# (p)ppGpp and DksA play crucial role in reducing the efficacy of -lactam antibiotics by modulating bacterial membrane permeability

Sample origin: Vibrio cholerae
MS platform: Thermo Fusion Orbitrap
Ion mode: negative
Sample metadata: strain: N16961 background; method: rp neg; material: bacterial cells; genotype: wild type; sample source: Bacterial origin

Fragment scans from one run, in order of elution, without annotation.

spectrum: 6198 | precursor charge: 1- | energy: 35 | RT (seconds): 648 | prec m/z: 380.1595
#m/z	intensité (%)
312.1719	100.0
311.1687	28.4
183.0119	10.8
313.1651	6.2
184.0203	2.6
185.0233	2.5
$$$$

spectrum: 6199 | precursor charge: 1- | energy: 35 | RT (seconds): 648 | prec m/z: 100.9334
#m/z	intensité (%)
93.1539	100.0
95.0355	97.7
77.3810	96.5
79.9647	89.6
$$$$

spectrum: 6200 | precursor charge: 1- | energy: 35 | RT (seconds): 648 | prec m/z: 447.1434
#m/z	intensité (%)
311.1685	100.0
312.1718	7.0
379.1552	5.8
183.0119	2.5
$$$$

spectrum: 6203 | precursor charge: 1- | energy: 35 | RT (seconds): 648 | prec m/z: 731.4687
#m/z	intensité (%)
227.2015	100.0
663.4800	66.0
228.2049	52.2
255.2329	37.7
256.2362	20.0
662.4772	9.8
140.0115	4.6
196.0378	4.0
78.9586	3.8
731.4687	3.5
453.2814	2.6
$$$$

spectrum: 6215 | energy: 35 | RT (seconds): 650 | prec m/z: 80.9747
#m/z	intensité (%)
66.8707	100.0
60.8331	96.0
77.9000	95.9
51.2323	95.4
56.4454	86.0
$$$$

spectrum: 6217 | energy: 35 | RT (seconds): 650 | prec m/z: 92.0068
#m/z	intensité (%)
73.4561	100.0
68.7009	99.2
57.0342	87.7
70.1740	86.0
$$$$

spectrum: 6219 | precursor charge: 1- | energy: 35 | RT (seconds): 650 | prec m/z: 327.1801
#m/z	intensité (%)
327.1810	100.0
185.0079	48.0
242.9860	12.9
184.0152	10.7
183.0119	8.5
186.0153	7.7
185.0165	6.5
199.0233	5.6
199.0069	4.2
198.0304	2.9
102.9481	2.4
161.8228	2.1
324.1920	2.1
68.0504	2.0
60.9730	2.0
135.0043	1.9
196.0598	1.9
62.8888	1.8
$$$$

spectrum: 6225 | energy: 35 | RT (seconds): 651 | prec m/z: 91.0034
#m/z	intensité (%)
80.6624	100.0
80.5922	90.3
54.0805	85.8
58.8499	84.7
87.7047	80.5
63.7207	80.3
75.6115	79.6
55.1978	78.0
$$$$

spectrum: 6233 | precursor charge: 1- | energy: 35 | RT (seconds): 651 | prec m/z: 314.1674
#m/z	intensité (%)
314.1666	100.0
185.0068	27.6
186.0105	25.4
185.0162	7.4
184.0145	3.3
187.0185	3.2
234.2138	2.3
52.0281	2.1
$$$$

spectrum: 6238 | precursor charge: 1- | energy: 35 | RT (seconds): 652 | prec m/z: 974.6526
#m/z	intensité (%)
311.1685	100.0
183.0116	4.2
$$$$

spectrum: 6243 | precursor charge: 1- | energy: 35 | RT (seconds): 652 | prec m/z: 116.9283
#m/z	intensité (%)
99.9255	100.0
116.9282	61.9
73.0291	12.8
100.9254	6.5
67.8958	4.9
93.9250	4.1
109.1346	4.1
78.0520	4.0
63.9462	3.9
$$$$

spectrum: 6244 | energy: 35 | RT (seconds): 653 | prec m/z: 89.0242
#m/z	intensité (%)
89.0242	100.0
54.0140	11.8
54.9869	11.5
67.9009	11.5
$$$$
